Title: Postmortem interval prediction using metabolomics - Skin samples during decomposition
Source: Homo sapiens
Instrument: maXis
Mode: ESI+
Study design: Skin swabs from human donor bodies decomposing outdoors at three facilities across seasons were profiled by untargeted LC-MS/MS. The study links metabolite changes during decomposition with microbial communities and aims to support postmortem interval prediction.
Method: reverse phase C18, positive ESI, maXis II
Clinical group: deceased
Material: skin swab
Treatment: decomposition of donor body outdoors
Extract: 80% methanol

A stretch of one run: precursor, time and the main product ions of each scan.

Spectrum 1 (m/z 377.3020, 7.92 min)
97.0654 3
149.1324 4
178.1587 2
220.2102 3
277.2144 3
308.3141 1
309.1944 3
310.0704 1
310.2777 3
321.3225 2
348.0212 2
352.0053 1
360.3114 2
361.2735 2
362.3577 2
364.0989 1
375.1951 2
375.2585 6
375.2900 7
377.3036 100

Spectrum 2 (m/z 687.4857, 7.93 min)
125.0607 3
171.1569 3
192.1426 3
211.1305 4
261.1133 4
277.2061 7
277.2306 4
293.1934 4
297.2445 5
323.1516 4
331.1815 4
333.2171 4
335.2209 7
337.1109 5
337.2143 6
337.2839 6
345.2255 4
354.2738 4
361.2135 4
375.2293 5
376.2129 4
392.2683 5
393.2582 4
396.1928 4
397.2746 4
406.2563 5
430.2507 4
488.3107 5
547.3456 4
684.4500 5
684.5292 8
684.9534 4
685.3696 6
685.4377 11
685.4741 14
687.4763 100

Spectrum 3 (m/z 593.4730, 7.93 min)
111.1105 27
125.1341 21
139.1175 32
149.0542 16
163.1435 19
179.1163 16
183.1354 39
187.1371 17
189.0966 20
211.1327 33
246.2332 21
260.1987 19
265.2347 26
275.1994 43
277.1922 27
278.2160 20
291.1996 26
292.2855 17
293.2089 100
294.2114 25
295.2317 37
297.2216 20
298.2014 25
308.1988 16
311.2326 24
313.2000 28
313.2426 16
314.2068 19
405.3342 23
433.2941 18
577.4453 17
590.3904 37
590.4255 50
590.4528 39
591.4206 61
591.4645 54

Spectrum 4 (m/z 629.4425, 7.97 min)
97.1006 4
159.1219 4
181.1649 5
183.1004 4
189.1063 5
233.2274 4
247.1116 6
263.1191 5
275.2011 6
279.2128 6
283.0556 4
295.2061 6
299.2511 5
312.3535 4
315.2423 5
317.1573 5
319.2255 15
320.2273 5
327.2263 4
329.1673 5
331.1736 4
331.1842 5
333.1984 21
334.2394 5
336.2090 6
337.2785 6
349.2262 9
351.2137 6
477.7179 4
608.4772 5
611.4531 6
613.4696 5
626.4668 8
627.3578 6
627.4194 16
629.4357 100

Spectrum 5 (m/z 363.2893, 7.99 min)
91.0575 26
99.1193 34
126.0599 46
163.0715 21
164.0743 40
195.1184 23
241.1996 21
245.1767 18
248.2345 15
288.2765 8
317.3228 22
345.3018 16
361.1746 22
361.2143 9
361.2619 100
361.3190 49

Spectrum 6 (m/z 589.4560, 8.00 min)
187.1351 3
207.1496 4
209.1367 4
213.1504 6
245.2341 5
249.2598 3
255.0136 5
273.2106 4
275.2073 5
277.2196 9
279.2358 7
285.2229 5
291.1975 18
292.2015 6
293.2138 5
294.2190 4
295.2236 8
297.2431 4
305.1972 8
311.2191 5
319.2329 5
323.2610 4
324.2181 7
335.2172 9
336.2225 5
491.3609 5
497.2798 5
537.2725 4
571.4672 5
572.4276 4
572.4565 8
586.4402 5
587.3483 5
587.4270 14
587.4754 6
589.4567 100

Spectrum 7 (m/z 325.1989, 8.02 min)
121.0857 7
121.1060 7
149.1252 6
159.1086 5
167.1445 4
177.1742 5
185.1575 5
189.1473 4
199.1594 4
210.1255 3
211.1316 5
223.1888 11
247.2423 16
265.1696 4
265.2509 4
272.1951 2
278.2469 4
283.2213 8
283.2686 19
284.2650 6
293.2097 3
306.2299 1
306.8657 1
307.2063 4
322.7693 4
323.1812 6
325.1984 100

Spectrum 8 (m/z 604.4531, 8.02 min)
99.0742 38
109.1029 42
163.1485 37
177.0077 40
177.1654 39
187.1518 40
192.1098 40
217.1915 41
224.1044 37
226.1476 43
233.2155 53
249.1228 39
276.1660 39
277.1597 45
277.2125 74
279.2312 38
289.1775 74
293.2090 100
304.1962 60
308.2199 64
322.1881 41
325.1964 58
335.2153 47
375.2725 40
382.0662 48
404.1921 38
408.3811 37
489.3159 38
507.3857 38
585.4418 83
586.4451 55
587.3989 48
588.4606 53
602.3312 52
602.4368 56
602.4752 48

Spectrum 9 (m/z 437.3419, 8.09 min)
118.8683 17
129.0894 12
139.0863 15
156.1405 12
157.0819 12
157.1225 37
158.1064 8
159.0751 9
160.1561 11
173.1204 10
180.1411 14
182.1206 11
207.1345 10
211.1926 10
231.1283 13
235.1603 9
252.1650 12
282.1962 9
284.2044 15
291.2075 12
297.2388 8
298.2590 9
317.2540 9
319.2353 11
323.2480 13
331.2542 13
334.2428 14
339.2303 9
364.1952 8
391.3178 10
402.3795 11
421.3516 13
422.2892 9
435.3228 22
435.3930 10
437.3470 100

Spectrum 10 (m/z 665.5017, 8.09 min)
142.1230 9
192.1316 9
197.0086 9
219.1429 12
227.1306 9
251.2316 9
265.2542 9
271.0768 13
277.2197 11
279.1485 10
283.1696 9
292.2151 12
293.2106 15
295.2257 15
310.2099 10
339.2728 12
339.2896 11
340.2888 10
351.2372 10
353.2610 34
354.2593 12
367.2448 12
382.2527 15
383.2392 9
545.3813 9
644.4754 28
645.4943 33
646.4861 15
647.4778 11
649.4290 9
662.4666 25
662.5040 15
663.3878 12
663.4469 32
663.4893 39
665.4933 100

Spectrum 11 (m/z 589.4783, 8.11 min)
109.1033 4
149.1363 4
177.1289 3
181.1221 3
207.1407 4
213.1516 4
235.2380 4
245.1654 5
245.2034 6
249.1463 4
259.2472 3
261.1748 4
261.2182 3
277.2146 4
283.2257 5
291.1696 9
291.1976 14
293.2080 6
304.1911 5
309.2489 3
319.2247 17
337.2322 4
359.3377 4
403.3624 4
414.3852 5
477.3840 5
478.3906 4
491.3883 8
497.4251 3
497.4460 4
498.4315 4
571.3617 4
571.4637 8
573.4469 5
587.4261 47
589.4789 100

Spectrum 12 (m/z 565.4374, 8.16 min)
95.0851 32
103.0573 30
137.1313 33
153.1315 30
175.1138 35
210.1293 32
241.2095 36
247.2558 33
251.2281 30
265.2626 50
269.2058 46
271.2386 34
275.1760 32
276.2262 31
279.2328 100
281.2355 36
283.1562 44
291.1869 38
295.1930 39
295.2292 69
297.2245 44
297.2490 100
298.2445 39
298.2660 38
306.2030 72
339.2925 56
377.2668 44
545.3895 30
547.3981 90
548.3852 30
548.4170 34
562.4119 44
562.4491 35
563.3724 55
563.4263 59
563.4811 61

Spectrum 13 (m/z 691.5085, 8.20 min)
113.0951 2
159.1373 3
165.0910 2
219.2131 2
231.1699 2
234.1162 2
247.1825 2
248.1056 2
266.1401 2
273.6989 3
280.2346 2
288.1998 2
314.2383 2
335.2068 2
337.1046 4
338.1077 2
349.1951 2
365.1238 3
382.1721 2
389.2628 2
389.3141 2
393.2322 2
393.2645 5
407.2407 2
409.2551 3
410.2860 2
412.4080 2
413.2354 2
422.3274 2
447.3141 2
507.3672 2
656.5032 2
688.4665 7
689.3694 4
689.4921 45
691.5083 100

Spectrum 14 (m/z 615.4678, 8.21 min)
83.0606 7
151.1138 8
167.0798 8
185.1272 8
187.1874 7
191.1784 8
224.2160 8
229.1988 7
241.1954 7
249.1400 7
249.1906 10
267.2255 9
314.1704 8
317.1885 18
317.2189 14
319.1912 8
319.2291 26
320.2336 17
321.2221 8
327.1525 7
329.2602 7
335.2578 8
336.2750 10
337.2425 12
361.2204 7
367.2879 7
391.3011 9
431.3748 9
435.2763 7
501.3158 10
541.4465 7
597.4497 15
612.4365 7
613.3580 12
613.4449 33
615.4701 100

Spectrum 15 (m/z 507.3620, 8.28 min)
81.0640 23
91.0539 24
97.0630 19
99.0851 26
115.0804 22
135.0795 20
137.0589 29
137.1375 25
168.1460 20
185.0648 26
190.0796 27
194.0748 23
223.1434 22
224.1660 22
229.1461 62
240.1341 22
252.1836 21
261.2584 25
263.1989 19
268.2353 28
306.2873 24
308.2195 18
325.2921 18
333.2478 21
339.2871 22
347.2809 22
367.2904 19
394.3651 20
407.3120 25
462.3206 18
468.3112 18
491.3472 22
504.3679 31
504.4536 18
505.4025 44
507.3631 100

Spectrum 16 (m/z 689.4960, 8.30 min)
101.0785 3
109.1044 3
166.1137 3
175.1306 3
210.1470 3
219.1049 3
220.1292 3
246.1678 3
277.2084 3
281.1455 4
295.2185 7
309.1752 4
319.2334 9
332.1837 4
334.1924 3
337.1026 29
338.1070 3
338.2643 3
339.2921 7
351.2137 5
355.2366 3
390.1896 3
393.2708 12
393.3122 3
407.2658 3
409.2524 6
412.3100 3
433.3829 3
448.3271 4
539.2426 3
673.4613 3
678.9619 3
686.4625 9
686.5182 3
687.4759 20
689.4927 100

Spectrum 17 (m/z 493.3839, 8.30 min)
93.0598 16
137.1310 21
149.1374 13
153.1101 12
153.1308 13
155.1103 20
173.0902 23
173.1200 14
178.1222 13
189.0970 15
208.1294 14
212.1260 12
213.1088 12
215.1203 13
229.0994 12
229.1448 13
231.1465 13
237.1614 16
238.1630 19
255.2081 13
263.2185 12
275.2325 24
283.2115 20
304.2523 12
305.2891 15
307.2136 14
384.3120 12
401.3437 18
428.3633 19
455.3063 12
475.3600 38
476.3678 18
490.3788 43
491.3080 13
491.3770 92
493.3828 100

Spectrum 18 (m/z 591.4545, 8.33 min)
95.0825 10
179.1686 9
183.1346 7
189.1048 14
193.1203 11
207.1390 10
231.2079 8
242.2010 10
263.2353 9
271.1568 9
277.2091 52
278.2167 16
279.2349 36
288.2012 8
292.1927 11
293.1989 17
295.1732 11
295.2258 100
296.2330 21
296.2640 9
297.2359 10
306.2007 25
307.1986 15
308.1760 8
308.2044 8
309.1657 7
309.1908 9
311.2201 9
315.1881 7
391.2353 9
588.3975 17
588.4523 26
589.3512 8
589.4393 74
589.4828 46
591.4519 68

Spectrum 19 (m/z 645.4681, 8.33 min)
121.0752 8
121.1012 8
141.0863 7
164.1178 8
168.1274 8
179.1059 9
183.1402 7
189.1405 8
236.2469 7
245.8176 10
247.1767 7
274.1865 8
277.2028 13
280.2287 8
291.1955 17
291.2543 10
295.2294 11
319.1920 12
322.2515 12
331.7717 8
333.2857 7
335.2224 11
347.2466 8
353.2541 9
364.2009 8
392.2780 9
404.2758 8
425.2728 8
531.3488 9
607.4991 8
629.4525 12
631.2927 7
642.4457 8
643.3055 9
643.3669 13
643.4451 100

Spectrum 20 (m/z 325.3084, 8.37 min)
95.0882 68
109.1050 74
140.1213 64
163.1532 86
165.1161 20
170.1469 41
177.1487 58
183.1656 14
191.1347 79
193.1614 51
195.1120 49
209.1974 100
213.1637 52
223.2030 46
231.1418 57
233.2204 49
241.1978 37
255.2290 51
257.2626 29
283.2165 51
283.2484 45
285.2757 96
289.1917 49
306.2313 64
323.2542 27
325.3105 48

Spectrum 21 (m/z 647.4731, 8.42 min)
95.0863 25
96.0931 13
135.1190 15
153.0928 14
153.1283 24
163.1146 24
167.0681 14
218.1834 16
227.1847 25
263.1984 24
273.1895 25
279.2423 16
291.1930 75
295.2406 12
309.2000 15
313.2884 14
329.2361 13
337.1165 13
337.2713 16
339.2894 34
346.2445 14
363.2992 13
364.2524 14
365.2295 41
367.2541 20
382.2540 12
395.3743 15
401.3383 12
405.3598 14
628.4432 16
630.4987 22
644.4520 24
644.5543 13
645.3478 20
645.4130 37
645.4734 100

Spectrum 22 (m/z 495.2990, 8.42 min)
139.0490 10
139.1148 13
155.0803 15
167.1526 12
168.1702 10
175.1204 12
182.1388 11
195.1417 27
196.1476 13
196.1728 23
209.1909 15
211.1263 18
212.1471 15
213.1255 17
213.1437 14
216.1235 11
228.1854 16
232.1871 24
242.1526 17
258.1838 12
293.0792 17
297.1952 16
321.2643 30
321.2995 15
327.2849 11
343.1350 16
398.3052 16
402.2724 15
465.3308 11
478.4131 17
492.3774 17
492.4039 21
493.3437 17
493.3757 15
493.4126 27
495.3056 100

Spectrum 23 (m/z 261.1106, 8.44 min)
237.8955 13
261.1107 100

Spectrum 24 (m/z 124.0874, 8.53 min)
123.0955 12
124.0846 100
124.2641 7

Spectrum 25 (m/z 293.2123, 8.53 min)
95.0501 100
95.0685 55
95.0885 64
99.0770 43
109.1058 44
119.0912 31
130.0609 45
137.1003 50
145.0876 76
149.0966 57
151.1070 59
161.0947 45
163.0799 40
163.1058 47
165.1055 54
171.0990 22
177.0873 58
177.1221 44
205.1025 38
205.1586 26
223.1266 42
224.1495 55
257.1991 28
275.2021 59
276.2120 42
277.1925 31
277.2277 94
291.0773 21
291.1693 16
291.2480 17
291.2823 45

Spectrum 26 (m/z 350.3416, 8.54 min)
88.1052 7
91.0561 7
93.0645 3
93.0809 2
107.0657 4
151.0928 2
197.0113 2
230.8457 2
233.1521 2
236.1737 4
247.0972 2
274.2225 6
319.1894 5
333.2128 6
348.2804 4
350.3412 100

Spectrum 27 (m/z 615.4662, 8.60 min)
153.1287 16
175.1353 10
181.0706 10
183.1412 15
205.1554 9
219.2177 14
235.1331 13
245.2326 10
251.2372 13
261.2265 11
262.2134 10
264.2439 10
277.2124 26
279.2230 29
293.2197 12
295.2130 18
300.1952 10
317.1860 13
318.2464 10
319.2235 100
320.2322 27
321.2288 17
331.1881 20
333.2042 28
333.2532 23
334.2430 11
335.1956 19
335.2294 19
337.2474 20
353.2732 9
364.2516 10
375.2664 12
407.1856 11
597.4745 10
612.2592 10
613.4385 66

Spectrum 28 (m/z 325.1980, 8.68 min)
89.1039 8
109.1057 7
139.1108 6
224.2120 5
267.1318 8
291.2495 11
305.2386 6
307.2711 8
308.2599 5
323.1829 3
325.1982 100

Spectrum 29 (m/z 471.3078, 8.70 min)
95.0794 4
139.1100 3
139.8875 1
152.9976 4
158.1026 4
180.9928 3
184.1465 3
186.1524 3
187.0781 2
210.1518 4
213.1468 3
232.1869 3
242.1450 5
249.2055 4
261.2067 3
297.2931 3
298.2872 6
339.2960 3
341.2921 2
349.3299 3
399.3519 2
454.3399 3
468.4179 1
469.3086 3
469.3421 3
469.3792 3
471.3091 100

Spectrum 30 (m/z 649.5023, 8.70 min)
95.0844 9
107.0752 9
163.1202 13
191.1687 10
198.1188 10
251.2436 14
253.1488 9
261.2236 17
279.1968 10
279.2253 11
291.1825 8
293.2186 22
337.0976 34
337.2242 23
337.2778 9
339.2909 13
340.2846 13
349.2340 14
353.2636 43
354.2693 23
355.2766 10
366.2314 12
367.2447 13
369.2421 9
543.3910 8
588.4398 11
631.4888 41
632.3819 9
632.4970 32
633.4952 13
634.5120 11
646.4870 19
646.5187 18
647.3910 19
647.4897 100
649.4975 75
